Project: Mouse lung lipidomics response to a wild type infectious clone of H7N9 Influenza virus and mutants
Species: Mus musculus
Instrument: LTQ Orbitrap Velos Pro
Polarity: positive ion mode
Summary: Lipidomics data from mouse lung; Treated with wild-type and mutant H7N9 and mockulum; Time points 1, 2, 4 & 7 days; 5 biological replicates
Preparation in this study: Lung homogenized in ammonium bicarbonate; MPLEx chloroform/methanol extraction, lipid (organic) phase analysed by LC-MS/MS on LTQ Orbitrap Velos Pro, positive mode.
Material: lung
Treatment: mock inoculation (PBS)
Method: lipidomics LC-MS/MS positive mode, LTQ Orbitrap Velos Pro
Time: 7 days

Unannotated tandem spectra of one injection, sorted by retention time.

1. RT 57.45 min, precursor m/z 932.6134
# Product m/z | I(rel)
915.909 | 15
914.712 | 100
896.773 | 25
887.797 | 15
872.823 | 50
869.694 | 36
851.810 | 16
842.123 | 16
734.719 | 13
659.208 | 13
627.691 | 77
604.483 | 13
469.665 | 13
372.166 | 17

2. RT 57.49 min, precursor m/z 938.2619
# Product m/z | I(rel)
920.927 | 51
919.930 | 100
879.895 | 34
878.695 | 85
877.757 | 37
447.174 | 85
445.222 | 43
431.148 | 36
429.141 | 33
373.145 | 48
371.188 | 46
357.129 | 34
341.868 | 37
341.079 | 75

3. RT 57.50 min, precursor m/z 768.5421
# Product m/z | I(rel)
725.523 | 27
709.561 | 48
627.583 | 100

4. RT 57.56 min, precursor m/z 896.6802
# Product m/z | I(rel)
879.591 | 13
878.653 | 64
861.805 | 12
838.724 | 41
837.652 | 42
836.592 | 37
833.689 | 9
811.678 | 9
809.718 | 11
755.853 | 10
711.702 | 100
702.703 | 22
612.224 | 11
564.304 | 20

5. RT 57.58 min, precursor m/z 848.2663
# Product m/z | I(rel)
830.795 | 16
789.580 | 35
788.589 | 44
707.672 | 88
706.813 | 32
519.107 | 28
445.106 | 86
429.087 | 39
371.034 | 100
355.031 | 71
340.960 | 34
281.002 | 25
266.924 | 21
183.974 | 55

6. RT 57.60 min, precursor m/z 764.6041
# Product m/z | I(rel)
186.077 | 10
185.076 | 24
184.072 | 100
124.999 | 5

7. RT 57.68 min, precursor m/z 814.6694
# Product m/z | I(rel)
186.077 | 11
185.076 | 24
184.072 | 100
124.999 | 8

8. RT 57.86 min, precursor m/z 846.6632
# Product m/z | I(rel)
828.766 | 17
803.692 | 13
801.810 | 8
790.562 | 6
787.684 | 37
786.840 | 9
783.948 | 6
705.618 | 100
663.718 | 5
661.668 | 41
605.643 | 6
564.322 | 8
562.336 | 7
184.034 | 22

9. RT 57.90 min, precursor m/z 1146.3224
# Product m/z | I(rel)
1112.320 | 100
1111.698 | 26
1110.889 | 10
1096.060 | 8
503.112 | 12
445.195 | 8
430.092 | 18
429.120 | 38
371.200 | 8
356.017 | 12
355.084 | 36
341.068 | 12
281.192 | 10
267.094 | 7

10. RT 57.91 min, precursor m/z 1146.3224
# Product m/z | I(rel)
1111.217 | 100
1109.769 | 7
577.153 | 5
503.115 | 17
445.173 | 8
429.101 | 44
371.057 | 7
355.076 | 34
341.049 | 14
281.025 | 11
267.017 | 5

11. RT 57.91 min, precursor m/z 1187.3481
# Product m/z | I(rel)
1170.104 | 61
1169.133 | 29
1084.717 | 44
1076.181 | 29
924.110 | 34
847.596 | 35
811.675 | 40
806.727 | 100
795.108 | 43
745.560 | 43
737.403 | 38
719.684 | 27
611.224 | 28
326.142 | 39

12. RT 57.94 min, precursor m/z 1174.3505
# Product m/z | I(rel)
1112.244 | 41
504.136 | 18
503.234 | 26
446.105 | 10
445.177 | 19
430.051 | 37
429.142 | 100
371.000 | 17
356.111 | 48
355.038 | 61
342.211 | 12
341.093 | 15
282.087 | 14
281.186 | 18

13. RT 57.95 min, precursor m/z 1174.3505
# Product m/z | I(rel)
1111.387 | 31
1110.404 | 5
651.256 | 5
577.171 | 12
503.224 | 33
445.095 | 23
429.074 | 100
371.118 | 19
355.024 | 99
340.958 | 28
325.084 | 9
281.000 | 26
266.981 | 11
250.930 | 4

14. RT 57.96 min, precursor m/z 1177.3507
# Product m/z | I(rel)
1114.483 | 42
1113.824 | 46
505.196 | 31
432.221 | 34
431.136 | 59
430.151 | 86
429.109 | 100
371.164 | 23
358.217 | 21
357.135 | 26
356.163 | 44
355.052 | 86
343.221 | 23
341.167 | 20

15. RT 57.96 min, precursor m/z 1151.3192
# Product m/z | I(rel)
1116.328 | 100
1115.630 | 32
1114.238 | 5
506.117 | 7
505.196 | 7
447.159 | 6
432.163 | 7
431.139 | 19
430.115 | 10
429.141 | 10
358.001 | 9
357.031 | 15
356.143 | 10
355.142 | 11

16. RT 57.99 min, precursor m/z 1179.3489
# Product m/z | I(rel)
1116.462 | 54
505.155 | 62
433.130 | 49
432.165 | 90
431.190 | 100
430.165 | 78
429.107 | 45
358.146 | 67
357.138 | 82
356.154 | 42
355.133 | 65
341.062 | 49
283.103 | 42
281.061 | 52

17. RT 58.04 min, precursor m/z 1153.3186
# Product m/z | I(rel)
986.688 | 15
827.882 | 18
823.499 | 16
774.849 | 16
687.981 | 14
679.697 | 15
468.284 | 16
466.243 | 14
383.468 | 16
363.954 | 15
325.261 | 14
266.281 | 14
128.142 | 100
128.031 | 81

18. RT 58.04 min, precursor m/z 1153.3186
# Product m/z | I(rel)
1118.136 | 100
431.126 | 12

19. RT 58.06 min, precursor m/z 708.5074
# Product m/z | I(rel)
607.388 | 6
551.326 | 36
495.264 | 100
439.201 | 23
184.072 | 12

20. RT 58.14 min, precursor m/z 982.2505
# Product m/z | I(rel)
965.095 | 16
964.231 | 34
701.426 | 21
519.334 | 23
503.303 | 29
445.117 | 92
429.163 | 66
375.372 | 31
371.149 | 96
355.093 | 100
341.139 | 59
299.066 | 16
281.024 | 85
266.981 | 51

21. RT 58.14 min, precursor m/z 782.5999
# Product m/z | I(rel)
723.556 | 5
599.556 | 22
598.551 | 9
577.516 | 7
391.310 | 13
390.307 | 18
389.304 | 10
295.318 | 4
264.268 | 44
252.267 | 8
184.072 | 100
146.981 | 21
95.085 | 4

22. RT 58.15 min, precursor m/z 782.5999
# Product m/z | I(rel)
764.691 | 12
763.667 | 10
723.592 | 100
722.676 | 88
641.656 | 12
620.645 | 20
602.654 | 48
599.576 | 10
394.318 | 11
393.294 | 26
392.323 | 20
390.330 | 12
389.292 | 7
183.992 | 12

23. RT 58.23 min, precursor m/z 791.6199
# Product m/z | I(rel)
186.077 | 21
185.076 | 30
184.072 | 100

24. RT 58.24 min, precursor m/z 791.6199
# Product m/z | I(rel)
748.612 | 14
747.650 | 7
650.611 | 10
649.647 | 5
186.023 | 22
185.019 | 32
184.032 | 100

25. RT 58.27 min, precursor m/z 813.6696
# Product m/z | I(rel)
795.754 | 14
794.728 | 10
754.599 | 10
753.583 | 31
752.643 | 5
629.632 | 4
628.616 | 4
185.998 | 4
184.979 | 18
184.014 | 100

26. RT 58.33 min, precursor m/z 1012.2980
# Product m/z | I(rel)
994.146 | 10
977.378 | 37
976.715 | 7
963.151 | 100
753.470 | 5
725.079 | 8
503.176 | 60
445.169 | 18
429.043 | 42
371.176 | 12
355.163 | 25
341.083 | 12
281.028 | 22
267.025 | 8

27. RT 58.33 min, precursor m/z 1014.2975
# Product m/z | I(rel)
979.332 | 94
977.385 | 20
965.237 | 100
963.922 | 21
505.086 | 20
504.157 | 61
503.244 | 44
431.145 | 83
430.039 | 24
429.112 | 54
372.117 | 24
371.111 | 33
281.177 | 38
267.153 | 19

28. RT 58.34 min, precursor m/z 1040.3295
# Product m/z | I(rel)
1022.181 | 9
977.528 | 25
963.313 | 40
519.132 | 8
504.167 | 8
503.133 | 100
445.115 | 34
429.190 | 98
371.171 | 25
355.049 | 64
340.997 | 29
326.925 | 8
281.101 | 44
267.006 | 17

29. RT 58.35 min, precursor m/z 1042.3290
# Product m/z | I(rel)
979.041 | 52
965.317 | 46
505.252 | 100
504.289 | 68
503.136 | 69
445.192 | 53
431.218 | 60
429.149 | 77
356.110 | 51
355.095 | 78
342.204 | 36
341.070 | 44
283.070 | 32
281.029 | 56

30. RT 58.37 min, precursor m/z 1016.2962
# Product m/z | I(rel)
997.975 | 17
981.377 | 51
967.279 | 100
966.039 | 18
798.920 | 13
507.179 | 26
506.183 | 13
505.069 | 25
446.994 | 13
433.170 | 18
431.261 | 31
429.120 | 14
357.117 | 22
343.087 | 13

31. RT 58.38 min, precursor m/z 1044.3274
# Product m/z | I(rel)
1026.432 | 65
981.609 | 50
980.170 | 46
967.417 | 71
966.746 | 32
503.314 | 34
447.362 | 31
432.091 | 46
431.125 | 43
373.052 | 72
357.135 | 83
356.101 | 100
283.072 | 33
281.093 | 42

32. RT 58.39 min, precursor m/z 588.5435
# Product m/z | I(rel)
571.587 | 46
570.657 | 78
558.678 | 11
553.600 | 100
552.647 | 6
326.399 | 5
315.280 | 33
314.370 | 46
313.287 | 21
280.275 | 8
262.260 | 61

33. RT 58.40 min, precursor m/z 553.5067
# Product m/z | I(rel)
241.244 | 9
240.236 | 94
239.243 | 100
222.236 | 9
221.221 | 10
165.133 | 6
152.181 | 4
151.119 | 6
138.075 | 5
137.070 | 12
125.099 | 5
124.071 | 5
123.066 | 12

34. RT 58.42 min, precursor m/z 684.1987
# Product m/z | I(rel)
429.087 | 35
400.983 | 12
359.027 | 100
355.069 | 57
341.017 | 65
299.061 | 17
285.008 | 22
281.050 | 12
239.094 | 18
225.042 | 30
223.063 | 6
221.083 | 35
167.055 | 7
149.044 | 30

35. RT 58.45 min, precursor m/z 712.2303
# Product m/z | I(rel)
695.694 | 15
694.829 | 43
693.772 | 18
667.608 | 33
666.677 | 39
653.467 | 17
593.149 | 44
551.592 | 14
503.166 | 16
439.339 | 30
429.186 | 46
355.183 | 15
294.338 | 16
266.249 | 100

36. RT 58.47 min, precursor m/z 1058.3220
# Product m/z | I(rel)
1040.994 | 53
1039.992 | 100
999.851 | 31
997.966 | 46
983.913 | 19
801.522 | 16
784.139 | 22
754.103 | 17
721.634 | 44
648.455 | 23
435.420 | 27
434.403 | 37
433.314 | 89
357.304 | 21

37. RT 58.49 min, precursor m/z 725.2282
# Product m/z | I(rel)
682.487 | 6
681.484 | 7
601.511 | 15
600.567 | 11
579.532 | 25
542.491 | 11
445.024 | 4
390.192 | 5
361.278 | 6
184.072 | 7
164.007 | 14
146.981 | 100
120.966 | 15
95.085 | 6

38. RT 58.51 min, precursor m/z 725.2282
# Product m/z | I(rel)
707.687 | 10
706.674 | 6
682.634 | 18
681.544 | 35
680.537 | 7
666.556 | 10
627.562 | 10
601.544 | 100
600.591 | 24
579.680 | 10
365.216 | 18
364.250 | 27
362.311 | 7
361.276 | 9

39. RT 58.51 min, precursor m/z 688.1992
# Product m/z | I(rel)
431.085 | 31
363.023 | 46
362.025 | 46
361.025 | 100
360.027 | 42
359.033 | 32
357.066 | 62
345.013 | 29
344.015 | 26
343.014 | 69
225.042 | 33
223.080 | 31
221.083 | 32
149.044 | 45

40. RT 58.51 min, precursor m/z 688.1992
# Product m/z | I(rel)
433.114 | 81
432.084 | 63
431.103 | 100
430.119 | 30
429.139 | 17
359.059 | 9
358.050 | 10
357.056 | 19
356.088 | 7
355.156 | 6
345.049 | 9
344.000 | 9
343.013 | 18
342.042 | 7

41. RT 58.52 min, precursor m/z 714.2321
# Product m/z | I(rel)
697.739 | 33
696.871 | 38
695.748 | 37
677.829 | 31
671.297 | 28
669.340 | 37
655.488 | 37
610.620 | 39
446.329 | 24
429.477 | 28
311.180 | 51
309.295 | 100
283.323 | 47
267.302 | 58

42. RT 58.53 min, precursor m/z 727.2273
# Product m/z | I(rel)
709.757 | 25
708.726 | 13
684.573 | 51
683.550 | 100
682.600 | 14
668.591 | 17
667.593 | 17
629.599 | 45
603.613 | 38
602.558 | 96
586.638 | 10
365.258 | 21
364.273 | 36
363.373 | 13

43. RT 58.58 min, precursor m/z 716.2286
# Product m/z | I(rel)
699.522 | 13
698.730 | 44
697.770 | 13
628.077 | 8
617.650 | 8
609.472 | 12
575.595 | 56
378.332 | 100
364.300 | 41
353.410 | 17
339.312 | 31
310.388 | 13
309.245 | 11
184.045 | 21

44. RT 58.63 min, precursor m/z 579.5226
# Product m/z | I(rel)
505.520 | 12
322.265 | 15
321.272 | 15
314.271 | 20
313.241 | 13
267.172 | 34
266.211 | 100
265.199 | 71
248.162 | 23
247.182 | 18
241.230 | 13
240.184 | 39
239.179 | 43
135.022 | 13

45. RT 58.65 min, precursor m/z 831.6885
# Product m/z | I(rel)
813.738 | 15
772.586 | 5
447.392 | 21
446.324 | 26
386.261 | 5
385.206 | 6
183.982 | 100

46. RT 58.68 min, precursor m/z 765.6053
# Product m/z | I(rel)
186.077 | 23
185.076 | 33
184.072 | 100
124.999 | 6

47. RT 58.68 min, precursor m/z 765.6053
# Product m/z | I(rel)
624.580 | 5
186.005 | 27
185.019 | 39
183.984 | 100

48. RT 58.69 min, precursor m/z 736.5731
# Product m/z | I(rel)
186.077 | 11
185.076 | 25
184.072 | 100

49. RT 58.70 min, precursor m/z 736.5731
# Product m/z | I(rel)
185.967 | 12
184.979 | 29
183.988 | 100

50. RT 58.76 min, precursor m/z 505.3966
# Product m/z | I(rel)
488.672 | 27
487.448 | 100
486.501 | 6
470.392 | 6
469.567 | 7
460.034 | 28
455.769 | 7
447.307 | 21
446.426 | 7
445.387 | 19
429.257 | 9
417.318 | 8
391.351 | 7
283.129 | 8

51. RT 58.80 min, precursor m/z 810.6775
# Product m/z | I(rel)
751.520 | 15
627.528 | 51
605.548 | 32
184.072 | 100
146.981 | 74

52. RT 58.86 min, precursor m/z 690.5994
# Product m/z | I(rel)
670.838 | 5
549.491 | 8
520.025 | 6
388.046 | 5
362.027 | 6
345.009 | 6
319.783 | 5
252.217 | 5
211.090 | 5
184.793 | 5
184.072 | 100
179.044 | 5
143.963 | 6
100.111 | 9

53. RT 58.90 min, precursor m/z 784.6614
# Product m/z | I(rel)
725.503 | 17
601.513 | 53
579.531 | 46
184.072 | 41
146.981 | 100

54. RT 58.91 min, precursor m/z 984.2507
# Product m/z | I(rel)
521.153 | 47
447.179 | 75
445.102 | 90
429.169 | 50
373.123 | 62
372.169 | 50
371.197 | 100
356.149 | 49
355.110 | 79
343.027 | 46
341.010 | 83
282.984 | 37
281.002 | 69
267.035 | 46

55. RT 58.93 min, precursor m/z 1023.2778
# Product m/z | I(rel)
1006.013 | 100
1005.072 | 85
993.065 | 68
988.930 | 48
964.963 | 66
960.554 | 48
938.805 | 53
936.554 | 50
908.692 | 86
898.041 | 57
868.094 | 47
860.768 | 75
785.771 | 50
759.814 | 54

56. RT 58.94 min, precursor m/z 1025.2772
# Product m/z | I(rel)
1008.144 | 60
1007.081 | 100
995.490 | 25
980.916 | 68
968.151 | 32
966.243 | 36
962.833 | 31
937.860 | 29
925.857 | 29
887.938 | 35
836.661 | 39
766.720 | 27
749.593 | 28
401.377 | 24

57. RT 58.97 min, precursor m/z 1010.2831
# Product m/z | I(rel)
1000.869 | 27
992.942 | 31
992.277 | 29
949.664 | 29
727.358 | 40
503.262 | 53
445.116 | 70
429.120 | 74
371.813 | 29
371.127 | 59
355.156 | 100
340.965 | 47
324.985 | 32
281.004 | 67

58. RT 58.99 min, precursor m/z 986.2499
# Product m/z | I(rel)
968.226 | 56
521.165 | 51
445.145 | 48
430.038 | 56
373.132 | 100
372.134 | 47
371.048 | 65
357.122 | 56
356.197 | 64
355.041 | 60
342.972 | 67
341.064 | 63
283.021 | 56
281.103 | 56

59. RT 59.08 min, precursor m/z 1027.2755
# Product m/z | I(rel)
1010.825 | 18
1010.089 | 56
1009.344 | 100
983.792 | 16
968.810 | 19
967.723 | 43
927.027 | 21
923.606 | 22
905.413 | 15
883.703 | 29
826.859 | 15
744.701 | 20
293.185 | 18
250.982 | 18

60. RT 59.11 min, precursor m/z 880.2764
# Product m/z | I(rel)
311.097 | 6
239.075 | 21
238.079 | 23
237.078 | 100
223.062 | 4

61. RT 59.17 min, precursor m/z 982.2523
# Product m/z | I(rel)
669.638 | 8
519.138 | 34
503.166 | 17
445.161 | 60
433.233 | 20
429.079 | 57
371.093 | 62
355.998 | 8
355.067 | 100
341.015 | 52
325.034 | 11
281.007 | 49
267.043 | 24
264.950 | 8

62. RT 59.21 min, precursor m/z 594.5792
# Product m/z | I(rel)
577.392 | 12
576.625 | 100
549.576 | 12
531.577 | 6

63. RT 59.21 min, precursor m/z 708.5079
# Product m/z | I(rel)
663.451 | 16
607.389 | 66
551.326 | 100
495.264 | 59
185.076 | 5
184.072 | 21

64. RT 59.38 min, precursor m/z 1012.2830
# Product m/z | I(rel)
993.994 | 100
981.118 | 27
952.765 | 42
927.709 | 35
817.138 | 50
794.766 | 27
730.648 | 58
729.664 | 40
447.189 | 36
371.238 | 51
356.080 | 34
355.131 | 94
281.892 | 30
281.092 | 45

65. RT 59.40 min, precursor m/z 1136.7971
# Product m/z | I(rel)
1120.255 | 5
1118.885 | 100
974.871 | 4
973.923 | 5
956.817 | 6
650.677 | 7
632.720 | 28

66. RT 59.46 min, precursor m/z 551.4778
# Product m/z | I(rel)
495.270 | 12
267.150 | 100

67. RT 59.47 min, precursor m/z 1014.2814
# Product m/z | I(rel)
997.039 | 44
996.197 | 51
955.950 | 52
954.155 | 69
951.817 | 34
868.921 | 28
833.899 | 25
821.444 | 38
812.034 | 28
810.643 | 100
784.856 | 44
732.527 | 26
406.212 | 24
403.322 | 22

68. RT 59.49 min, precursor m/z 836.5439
# Product m/z | I(rel)
777.606 | 10
776.588 | 12
653.612 | 39
653.530 | 30
652.596 | 51
651.521 | 6
631.561 | 23
207.997 | 19
184.072 | 100
146.981 | 86
124.999 | 5

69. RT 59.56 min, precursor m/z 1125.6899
# Product m/z | I(rel)
1019.554 | 5
1012.812 | 4
1011.573 | 5
987.620 | 4
955.512 | 21
899.452 | 66
843.390 | 100
787.326 | 53
731.269 | 12
726.991 | 4
350.325 | 5
311.211 | 4
154.891 | 5
140.092 | 4

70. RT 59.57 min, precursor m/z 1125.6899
# Product m/z | I(rel)
1108.127 | 16
1107.289 | 9
1106.661 | 8
1096.656 | 6
1095.694 | 6
1067.752 | 33
1065.977 | 13
1011.724 | 98
955.661 | 100
899.629 | 39
853.973 | 7
843.438 | 14
811.847 | 6
639.745 | 7

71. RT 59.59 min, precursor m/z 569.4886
# Product m/z | I(rel)
552.524 | 20
551.516 | 100
524.662 | 8
513.564 | 34
511.398 | 8
509.449 | 8
505.777 | 7
439.305 | 11
437.288 | 11
303.290 | 9
285.230 | 54
267.221 | 56
215.168 | 22
177.225 | 7

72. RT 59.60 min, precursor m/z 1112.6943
# Product m/z | I(rel)
955.515 | 17
899.453 | 58
843.391 | 100
787.328 | 59
731.266 | 18

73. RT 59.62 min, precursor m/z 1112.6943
# Product m/z | I(rel)
1067.702 | 70
1012.390 | 4
1011.620 | 100
955.588 | 47
899.520 | 10

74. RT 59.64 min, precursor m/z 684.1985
# Product m/z | I(rel)
429.087 | 23
400.983 | 12
359.027 | 100
355.068 | 51
341.017 | 64
299.061 | 18
285.009 | 26
281.050 | 12
266.283 | 9
239.094 | 17
225.042 | 30
221.083 | 37
167.055 | 8
149.044 | 35

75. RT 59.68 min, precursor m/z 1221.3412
# Product m/z | I(rel)
1204.532 | 4
1187.281 | 100
1185.839 | 5
1171.448 | 13
1170.279 | 8
505.208 | 11
504.289 | 5
357.032 | 7
355.152 | 15

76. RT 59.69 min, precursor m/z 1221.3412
# Product m/z | I(rel)
1186.403 | 100
1184.641 | 7
897.754 | 6
865.931 | 6
430.071 | 9
429.085 | 23
372.102 | 19
354.982 | 17
340.915 | 4
295.270 | 5
281.006 | 9

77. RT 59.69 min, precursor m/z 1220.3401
# Product m/z | I(rel)
1185.497 | 100
1184.476 | 24
869.396 | 8
650.136 | 6
503.258 | 12
429.149 | 23
371.188 | 7
355.832 | 4
355.204 | 15
341.146 | 4
281.153 | 5

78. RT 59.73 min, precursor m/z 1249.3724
# Product m/z | I(rel)
1186.328 | 46
1116.667 | 15
1078.367 | 8
816.204 | 9
504.160 | 10
503.222 | 38
445.175 | 8
430.131 | 27
429.183 | 100
356.149 | 22
355.144 | 66
341.932 | 8
341.084 | 8
281.062 | 10

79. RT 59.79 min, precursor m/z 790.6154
# Product m/z | I(rel)
747.577 | 6
649.652 | 7
605.630 | 100
186.122 | 6
185.062 | 17
184.021 | 68

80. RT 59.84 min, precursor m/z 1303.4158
# Product m/z | I(rel)
1268.427 | 8
1164.315 | 6
1101.589 | 7
1080.181 | 7
1021.887 | 12
997.949 | 73
996.812 | 100
996.088 | 49
911.101 | 21
788.632 | 23
785.931 | 27
682.594 | 12
329.037 | 4
326.084 | 12

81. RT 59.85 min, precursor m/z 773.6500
# Product m/z | I(rel)
755.709 | 18
632.594 | 18
183.968 | 100

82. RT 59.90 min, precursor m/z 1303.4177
# Product m/z | I(rel)
1286.041 | 18
1285.128 | 22
1276.802 | 11
1240.473 | 15
1221.890 | 14
1199.920 | 15
1036.808 | 15
998.125 | 11
996.901 | 100
995.932 | 53
908.638 | 23
907.689 | 12
821.745 | 14
701.454 | 11

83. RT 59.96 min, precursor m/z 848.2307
# Product m/z | I(rel)
789.649 | 18
788.650 | 39
707.738 | 16
459.118 | 7
445.121 | 13
429.089 | 10
385.151 | 7
371.098 | 12
355.028 | 12
340.987 | 7
311.043 | 17
237.029 | 100
206.984 | 12
184.051 | 5

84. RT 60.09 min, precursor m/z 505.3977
# Product m/z | I(rel)
496.651 | 7
488.327 | 23
487.439 | 100
469.232 | 12
460.305 | 42
459.339 | 10
447.285 | 9
445.465 | 19
417.106 | 25
377.446 | 6
283.015 | 37
282.120 | 15
281.061 | 22
221.199 | 6

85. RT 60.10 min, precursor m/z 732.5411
# Product m/z | I(rel)
714.677 | 10
591.648 | 100
394.328 | 9
393.324 | 14
392.306 | 9
366.355 | 5
365.316 | 10
364.300 | 7
184.038 | 64

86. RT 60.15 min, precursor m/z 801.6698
# Product m/z | I(rel)
186.077 | 5
185.076 | 14
184.072 | 100

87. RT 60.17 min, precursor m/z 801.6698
# Product m/z | I(rel)
801.664 | 14
783.782 | 22
782.780 | 9
758.630 | 8
757.634 | 7
742.592 | 7
741.697 | 7
677.641 | 5
660.683 | 70
659.688 | 6
186.001 | 5
185.014 | 18
184.030 | 100

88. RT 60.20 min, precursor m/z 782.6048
# Product m/z | I(rel)
723.471 | 7
641.584 | 23
599.496 | 14
577.515 | 6
419.350 | 16
393.334 | 12
392.291 | 6
391.318 | 23
390.307 | 8
389.303 | 5
337.272 | 5
184.072 | 100
146.981 | 13

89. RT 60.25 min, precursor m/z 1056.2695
# Product m/z | I(rel)
1038.951 | 16
1038.007 | 30
996.192 | 8
519.158 | 15
503.139 | 11
445.161 | 58
429.185 | 53
371.138 | 72
355.040 | 100
341.015 | 34
325.149 | 12
297.070 | 11
281.103 | 32
266.995 | 24

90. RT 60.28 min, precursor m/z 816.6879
# Product m/z | I(rel)
186.077 | 12
185.076 | 24
184.072 | 100
124.999 | 4

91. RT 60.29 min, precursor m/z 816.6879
# Product m/z | I(rel)
798.757 | 14
797.799 | 8
773.717 | 10
757.582 | 8
756.630 | 5
675.612 | 4
185.976 | 12
184.982 | 25
183.992 | 100
